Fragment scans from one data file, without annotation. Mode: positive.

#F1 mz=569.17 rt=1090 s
<mz>365.1877 389.1880 407.2027 437.3029 439.2752 453.1741 455.2483 509.2047 510.2421 524.3573 550.3186 551.2970 552.4047 559.0276</mz>
<intensity>47 94 22 10 9 11 11 100 11 9 40 62 14 27</intensity>

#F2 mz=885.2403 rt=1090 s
<mz>543.4463 544.3651 545.2443 767.3673 772.4810 773.4531 842.5587 843.4670 844.4983 867.5214 868.3962 869.3499 870.3685 871.5608</mz>
<intensity>22 29 19 17 21 18 29 32 23 43 67 100 98 29</intensity>

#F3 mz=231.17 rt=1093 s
<mz>70.0289 86.1081 115.0681 116.0509 117.0908 118.1509 129.1029 132.1762 159.1595 184.1119 185.1803 212.1322 213.1613 214.1621</mz>
<intensity>22 100 19 50 34 10 14 22 21 48 47 46 83 15</intensity>

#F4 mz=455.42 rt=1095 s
<mz>229.2116 244.2150 308.2673 326.3047 338.2847 341.2526 343.2931 420.2950 436.3747 437.2360 438.2352 445.2201 446.0104 447.0227</mz>
<intensity>33 50 29 32 30 48 24 25 90 97 100 53 73 55</intensity>

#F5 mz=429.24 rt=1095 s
<mz>203.1469 206.1168 215.1484 229.1895 230.1704 244.2005 314.2336 393.3861 410.2997 411.3139 412.3710 419.0716 420.0500 421.0534</mz>
<intensity>73 23 20 27 22 26 16 16 75 100 30 66 64 21</intensity>

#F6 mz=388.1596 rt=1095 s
<mz>147.1728 166.1316 242.3003 256.2148 260.3087 270.2383 271.2969 274.2398 369.2271 370.2656 371.2168 372.2932 377.7560 379.8123</mz>
<intensity>20 20 26 16 23 34 15 26 59 100 52 28 21 34</intensity>

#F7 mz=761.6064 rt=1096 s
<mz>527.3416 599.3508 628.9938 632.1261 645.2295 646.3291 647.4500 717.3237 718.3361 725.4016 730.5126 742.3864 743.3378 744.3005</mz>
<intensity>24 20 20 18 19 22 24 27 22 30 21 100 74 61</intensity>

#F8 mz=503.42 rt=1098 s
<mz>243.2417 357.2806 371.3021 372.3396 385.2803 387.3654 389.3943 467.2755 468.3435 484.3405 485.3887 486.3412 487.3996 494.5737</mz>
<intensity>17 20 26 18 21 20 27 21 21 56 100 75 22 24</intensity>

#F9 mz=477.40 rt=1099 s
<mz>263.2434 345.1825 348.1870 357.1192 361.3431 363.2175 365.2886 440.2065 441.3177 458.2866 459.2590 460.3254 467.6505 468.5204</mz>
<intensity>14 14 17 14 14 14 14 14 14 100 89 20 58 22</intensity>

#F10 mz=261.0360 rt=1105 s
<mz>84.0850 86.0553 118.0361 129.1720 172.0787 192.1435 201.2457 218.1774 226.2202 239.8412 242.2811 243.2695 244.2813 252.0617</mz>
<intensity>17 14 4 87 3 5 4 3 8 6 53 100 22 11</intensity>

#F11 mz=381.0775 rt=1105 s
<mz>159.0233 215.2280 219.2299 249.0845 261.2108 264.1733 336.2710 345.2329 362.1709 363.2106 364.2657 371.1063 372.0429 373.2104</mz>
<intensity>71 25 21 31 35 20 27 26 81 100 63 76 86 69</intensity>

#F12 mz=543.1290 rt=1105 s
<mz>321.0130 363.0857 381.2423 396.3878 427.4104 428.4642 498.1766 499.3788 524.3695 525.2739 526.3252 527.2257 533.1400 534.1346</mz>
<intensity>47 23 33 27 42 48 24 26 95 100 58 24 57 65</intensity>

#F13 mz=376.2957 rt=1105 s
<mz>129.1325 147.1006 174.9828 213.1820 228.2339 243.2274 244.1934 258.3004 260.2356 262.1754 285.2835 357.2758 358.1807 359.2022</mz>
<intensity>19 26 16 17 14 25 20 14 30 15 20 100 57 24</intensity>

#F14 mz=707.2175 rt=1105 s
<mz>470.5328 543.2627 588.4072 590.4045 644.3361 645.3657 659.5990 660.4010 685.3293 686.4029 687.2788 688.2285 694.6597 695.7283</mz>
<intensity>21 41 35 29 19 26 19 29 45 85 100 66 42 29</intensity>

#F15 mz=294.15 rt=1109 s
<mz>118.0999 140.1770 175.1137 176.2241 234.2982 247.3048 248.2171 249.1493 275.3069 276.1842 277.1826 284.1743 284.9893 285.9487</mz>
<intensity>19 9 7 8 7 18 6 7 44 100 27 23 47 14</intensity>

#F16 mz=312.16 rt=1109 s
<mz>156.1647 185.2081 212.2527 215.2686 221.1130 221.8075 265.2461 266.1473 267.2174 268.1852 293.2256 294.2103 295.1754 305.3513</mz>
<intensity>11 12 9 13 100 12 14 13 13 13 90 63 13 15</intensity>

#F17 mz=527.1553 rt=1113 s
<mz>185.1432 203.1795 305.2267 347.1996 348.2896 365.1722 366.2022 407.2060 467.1739 468.2159 508.2683 509.2789 510.3397 517.9257</mz>
<intensity>5 4 5 98 11 100 12 4 51 11 5 24 6 4</intensity>

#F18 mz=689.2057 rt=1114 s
<mz>347.1725 348.3150 365.1852 467.1912 509.1995 510.2396 527.2441 528.3527 569.2084 629.2631 630.2529 670.6478 671.3927 672.3456</mz>
<intensity>35 5 28 9 72 14 100 17 6 54 12 5 19 7</intensity>

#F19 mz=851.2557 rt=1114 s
<mz>347.2417 365.1654 509.3062 527.2344 528.3972 629.3041 671.2695 672.2710 689.3005 690.3907 731.2953 791.2826 792.2826 833.3799</mz>
<intensity>19 8 50 66 9 8 62 14 100 20 9 82 25 15</intensity>

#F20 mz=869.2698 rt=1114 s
<mz>543.2279 687.2339 705.3594 806.6498 807.3589 808.3265 821.3386 822.2753 823.4263 847.3922 848.4463 849.5438 850.3912 857.1176</mz>
<intensity>19 23 45 11 100 17 13 18 12 43 72 34 20 16</intensity>

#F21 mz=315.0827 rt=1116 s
<mz>129.0750 134.1459 185.1593 197.1998 217.2023 229.2299 257.9515 279.0588 296.1469 297.1282 298.2520 305.1738 306.0544 306.7634</mz>
<intensity>11 12 10 9 14 11 21 9 100 58 42 25 42 22</intensity>

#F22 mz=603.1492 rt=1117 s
<mz>455.5179 456.3057 473.2757 474.4337 487.4007 489.2937 528.1485 558.2888 559.2535 584.2709 585.3553 586.3403 592.8423 593.5161</mz>
<intensity>18 18 17 15 24 14 19 31 16 100 81 17 32 30</intensity>

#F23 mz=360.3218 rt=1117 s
<mz>129.1395 130.1488 175.2035 213.1644 227.2397 228.2374 229.1716 242.1867 246.1973 325.1902 341.2195 342.1985 343.2732 344.3570</mz>
<intensity>60 24 26 50 34 80 33 34 29 48 72 100 43 43</intensity>

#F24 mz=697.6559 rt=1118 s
<mz>429.3007 527.2689 528.3534 565.1624 567.2970 568.2954 581.3621 582.4089 652.4471 678.3185 679.3942 680.3656 686.8395 687.7112</mz>
<intensity>13 100 11 13 10 13 11 12 12 56 53 23 11 20</intensity>

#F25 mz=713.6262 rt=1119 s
<mz>527.3813 543.0770 584.4268 592.2100 597.3805 598.4650 599.3706 668.3979 669.4712 694.3850 695.3689 696.4064 703.2166 704.0487</mz>
<intensity>55 24 22 19 29 27 20 19 23 92 100 47 28 24</intensity>

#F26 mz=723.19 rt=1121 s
<mz>560.3195 592.2985 593.2945 594.3547 607.3966 624.3318 678.1680 679.1971 693.0941 704.3204 705.3459 706.4341 713.0269 713.9347</mz>
<intensity>14 14 15 23 15 16 40 29 13 100 86 36 25 20</intensity>

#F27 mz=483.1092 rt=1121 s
<mz>140.1031 255.1601 268.2209 351.2678 352.1924 367.2798 369.2404 438.2905 439.2428 464.3546 465.2858 466.2661 473.0899 474.0497</mz>
<intensity>16 13 21 17 13 15 26 21 14 88 100 27 48 38</intensity>

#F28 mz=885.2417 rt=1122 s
<mz>541.9895 543.3259 551.5765 689.3493 755.3013 769.1771 770.3273 841.4532 842.4296 865.7125 866.4288 867.4524 868.3850 869.4185</mz>
<intensity>20 93 19 22 18 30 28 18 26 30 65 100 67 41</intensity>

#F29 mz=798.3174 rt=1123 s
<mz>325.0678 651.3954 668.5372 684.3823 737.4438 754.6251 762.4572 763.4260 779.4696 780.4683 781.4207 782.4674 788.0797 788.9435</mz>
<intensity>50 22 40 29 22 22 22 23 100 92 90 41 28 43</intensity>

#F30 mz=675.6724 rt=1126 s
<mz>527.3021 528.3387 543.2690 545.3899 546.2979 559.3663 560.1957 561.2714 617.1356 630.3579 656.4023 657.3689 658.3834 665.6620</mz>
<intensity>19 13 17 21 23 17 13 15 14 32 100 86 29 27</intensity>

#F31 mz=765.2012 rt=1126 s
<mz>636.4902 649.4044 650.2986 689.2496 690.3462 705.4130 720.4170 721.4303 729.3016 746.3287 747.3418 748.4059 755.1864 756.1786</mz>
<intensity>18 17 20 40 22 18 30 26 18 93 100 42 19 17</intensity>

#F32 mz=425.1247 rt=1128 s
<mz>242.0986 294.2613 338.3318 339.4014 365.2283 368.4287 386.1721 387.2326 404.2734 405.3134 406.2654 413.1035 414.1510 415.0230</mz>
<intensity>11 8 31 9 19 11 27 16 100 52 11 36 25 10</intensity>

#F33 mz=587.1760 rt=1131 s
<mz>359.2971 365.1669 455.3640 458.3732 471.3092 472.3021 527.3652 528.3834 551.3586 568.4024 569.3213 570.4316 577.1459 578.0892</mz>
<intensity>18 42 15 15 15 28 16 16 15 65 100 31 28 43</intensity>

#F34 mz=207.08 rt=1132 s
<mz>105.1076 122.1286 123.1229 147.0522 171.0553 172.1583 185.8543 188.2076 189.1300 190.0915 197.1601 198.0142 199.0462 200.8798</mz>
<intensity>7 30 2 3 2 3 2 12 100 13 3 3 2 3</intensity>

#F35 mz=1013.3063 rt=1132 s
<mz>509.2450 527.2357 671.2649 689.2506 690.3615 791.3866 833.3260 834.4487 851.3027 852.3937 893.3473 953.2878 954.3029 995.4303</mz>
<intensity>33 26 45 60 10 11 51 12 89 20 10 100 30 10</intensity>

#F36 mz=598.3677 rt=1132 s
<mz>426.8821 435.3540 466.2972 468.2564 469.3125 482.4132 484.3987 507.2704 553.4999 567.2611 579.3960 580.3192 581.4055 588.4293</mz>
<intensity>15 15 18 21 25 26 20 15 27 17 100 64 20 39</intensity>

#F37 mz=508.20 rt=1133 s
<mz>166.1118 310.2292 311.3389 345.2245 347.2706 379.2892 393.3307 426.4163 489.3453 490.3687 491.3744 498.1492 498.9416 499.6555</mz>
<intensity>26 16 21 17 100 11 12 17 41 57 15 26 26 16</intensity>

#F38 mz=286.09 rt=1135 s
<mz>154.1199 166.1892 185.0521 212.2116 226.1642 227.1068 240.1600 241.1753 251.2268 252.1682 257.2172 267.1468 268.0998 269.2317</mz>
<intensity>17 15 44 22 29 30 20 15 27 20 35 57 100 56</intensity>

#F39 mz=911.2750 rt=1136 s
<mz>527.2721 569.3097 747.5396 783.6028 850.4952 851.2957 852.3800 866.3385 867.2875 891.4562 892.4097 893.3958 894.4142 895.4807</mz>
<intensity>42 30 17 19 15 20 22 18 15 35 59 100 57 25</intensity>

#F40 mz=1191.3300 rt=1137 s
<mz>705.2140 849.2234 867.2628 868.3671 969.3126 1011.2224 1012.4402 1029.3258 1030.4413 1071.3478 1131.3267 1132.3346 1171.5331 1173.3398</mz>
<intensity>8 6 25 2 3 18 3 42 9 12 100 27 2 8</intensity>

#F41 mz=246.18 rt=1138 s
<mz>112.1482 129.1308 147.1618 157.1888 171.0784 172.2083 185.1889 189.1576 199.1405 200.0793 227.1550 228.2190 229.1692 230.0917</mz>
<intensity>7 41 9 5 6 7 10 7 8 5 16 50 100 7</intensity>

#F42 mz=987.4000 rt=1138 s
<mz>643.4379 797.4377 851.4562 856.6008 883.3403 941.8384 944.5553 952.6398 966.8835 967.7020 968.8481 969.5582 970.4287 977.5818</mz>
<intensity>54 32 58 37 41 42 73 37 46 93 73 88 100 38</intensity>

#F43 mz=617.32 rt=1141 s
<mz>469.2857 483.4364 488.3351 501.4071 503.4202 557.2910 558.2484 572.3239 581.3506 598.3430 599.4276 600.3527 607.0800 607.7932</mz>
<intensity>16 16 13 28 17 69 23 28 17 100 93 32 46 17</intensity>

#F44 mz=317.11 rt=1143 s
<mz>129.1506 147.1716 185.1733 196.0430 203.1405 217.1500 227.1968 228.2043 229.2098 259.0745 280.2734 298.2215 299.2682 300.3134</mz>
<intensity>63 83 30 38 47 34 29 32 27 25 27 94 100 36</intensity>

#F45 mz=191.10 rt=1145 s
<mz>115.8527 120.1005 122.8394 127.0761 128.1457 129.1539 130.1297 131.1617 143.1298 144.1540 150.0415 172.1453 173.1188 174.1523</mz>
<intensity>4 7 6 4 9 5 21 3 4 17 11 24 100 21</intensity>

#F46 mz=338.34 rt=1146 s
<mz>135.1296 175.1521 198.1544 207.2328 240.3052 251.1465 257.2397 268.2456 279.1852 282.2968 319.2122 320.3840 321.3491 330.3216</mz>
<intensity>4 7 4 4 7 4 6 6 4 5 11 20 100 4</intensity>

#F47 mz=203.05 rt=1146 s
<mz>118.1531 132.1494 143.0486 156.1908 157.1525 158.2013 160.1667 171.0989 183.1100 185.1640 186.2104 192.1167 193.1142 193.9422</mz>
<intensity>12 92 35 24 65 32 7 7 19 100 25 15 21 90</intensity>

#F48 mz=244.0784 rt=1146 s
<mz>112.1157 147.0745 169.1604 185.2328 199.2068 209.2187 214.9539 217.1734 221.8902 225.1737 226.1691 227.1990 228.2403 238.1742</mz>
<intensity>11 6 9 37 6 17 7 6 7 25 100 41 13 6</intensity>

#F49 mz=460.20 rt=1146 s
<mz>245.1400 247.2162 328.2029 329.3077 331.2889 345.2092 402.4572 424.3405 425.2003 441.3125 442.3156 443.3420 450.4307 451.4227</mz>
<intensity>16 16 14 14 12 21 69 14 17 65 100 43 71 27</intensity>

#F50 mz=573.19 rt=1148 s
<mz>315.2183 383.1351 401.2186 458.4825 469.2277 487.2151 528.4429 529.3303 554.3492 555.3770 556.3470 563.0948 564.0912 564.8965</mz>
<intensity>26 46 51 20 83 77 19 20 77 100 33 44 32 19</intensity>

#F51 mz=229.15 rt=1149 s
<mz>114.1518 116.1143 159.1932 166.1622 169.1054 175.1880 183.2059 184.2043 186.1907 193.2279 210.1541 211.2002 212.1825 213.1696</mz>
<intensity>5 100 2 3 9 2 11 5 2 3 3 49 14 3</intensity>

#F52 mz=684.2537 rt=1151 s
<mz>527.3491 554.3542 555.3562 568.3416 569.3448 570.2249 639.4629 640.3818 664.8306 665.4449 666.3663 667.3865 674.1526 675.1241</mz>
<intensity>32 22 22 25 22 18 19 23 24 100 93 35 62 44</intensity>

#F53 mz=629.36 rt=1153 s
<mz>365.2939 498.3394 513.3302 514.3030 515.4150 516.3860 570.5574 584.3408 610.4484 611.4107 612.3624 613.3134 618.8948 619.6416</mz>
<intensity>23 25 34 27 25 32 40 25 100 86 61 30 35 78</intensity>

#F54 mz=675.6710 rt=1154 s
<mz>434.3290 515.4521 527.3430 535.4372 548.3957 562.4156 596.1510 632.4990 641.4041 646.1631 658.4148 659.3982 660.3945 667.8120</mz>
<intensity>22 20 24 31 17 19 18 21 20 17 98 100 43 55</intensity>

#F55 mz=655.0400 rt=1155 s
<mz>510.3201 525.2351 526.3305 539.4098 541.2066 592.2631 596.4098 610.2807 611.6425 635.6176 636.4347 637.3891 638.3561 645.3238</mz>
<intensity>20 35 27 31 24 20 30 37 27 40 100 81 38 47</intensity>

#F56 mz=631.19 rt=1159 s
<mz>484.4009 502.3284 513.3508 515.3733 516.3731 517.3651 586.4663 595.3224 612.3654 613.3694 614.3918 620.8015 621.5830 622.6060</mz>
<intensity>24 14 13 21 19 24 25 13 100 92 25 20 40 16</intensity>

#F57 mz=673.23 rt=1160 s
<mz>510.2884 526.2839 544.3054 557.2754 558.3735 559.4103 628.3448 629.3434 654.3046 655.3444 656.4197 662.7781 663.3847 664.1464</mz>
<intensity>38 21 19 22 22 26 25 30 83 100 64 20 33 27</intensity>

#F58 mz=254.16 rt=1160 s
<mz>166.1572 182.1932 194.1306 195.1481 196.1660 206.9944 208.1927 212.2306 220.2313 225.2387 235.1070 236.1387 237.1213 247.8485</mz>
<intensity>3 1 71 100 1 3 2 4 4 2 6 7 41 2</intensity>

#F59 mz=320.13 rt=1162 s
<mz>185.0196 204.1736 229.2786 260.2066 261.2245 273.2520 282.9514 301.1191 302.1559 303.1612 310.3514 311.2395 311.9767 313.1932</mz>
<intensity>19 39 17 11 32 12 9 100 55 48 31 11 14 15</intensity>

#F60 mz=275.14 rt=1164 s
<mz>129.1520 142.1520 156.1781 157.1446 175.1697 185.1579 199.1810 215.2048 229.2110 238.3019 239.1421 256.1724 257.2468 258.1926</mz>
<intensity>14 12 9 28 86 10 17 20 12 11 16 70 100 20</intensity>

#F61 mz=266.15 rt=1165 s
<mz>144.1845 166.2025 200.2507 205.0810 206.1539 208.9089 219.1477 221.1584 237.2606 243.2360 247.0690 248.1336 249.0247 259.3195</mz>
<intensity>20 51 8 31 10 12 17 17 10 11 31 100 23 11</intensity>

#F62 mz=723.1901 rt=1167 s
<mz>482.3683 593.2890 596.3387 609.3021 610.4125 611.3008 680.3475 681.3570 682.3413 706.2972 707.3341 708.3175 715.1543 716.1027</mz>
<intensity>17 15 18 18 20 14 22 23 16 95 100 40 36 18</intensity>

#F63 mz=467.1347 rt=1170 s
<mz>304.2407 305.1308 338.2480 351.2745 353.2373 407.2432 422.1217 430.1379 431.2303 448.3551 449.3182 450.3645 457.1330 458.0795</mz>
<intensity>22 16 21 12 21 21 22 16 13 85 100 24 71 76</intensity>

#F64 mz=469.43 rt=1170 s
<mz>322.2700 338.2407 340.3104 354.1658 355.2727 369.2315 396.9887 411.4467 433.2887 450.3138 451.3532 452.3730 459.7344 460.6574</mz>
<intensity>13 12 22 12 20 13 11 11 11 59 100 39 54 37</intensity>

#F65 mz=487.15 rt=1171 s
<mz>297.1711 315.1743 355.2262 366.2415 371.1751 372.1535 383.1913 401.1293 442.3709 468.2700 469.3587 470.3461 477.1679 478.1180</mz>
<intensity>20 33 22 19 36 19 40 68 18 86 100 19 57 64</intensity>

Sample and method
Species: Bacillus
MS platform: LTQ FT
Method: nanoDESI LTQ FT
Material: bacterial colony
Dataset: MS/MS networking guided analysis of molecule and gene cluster families - Figure 1
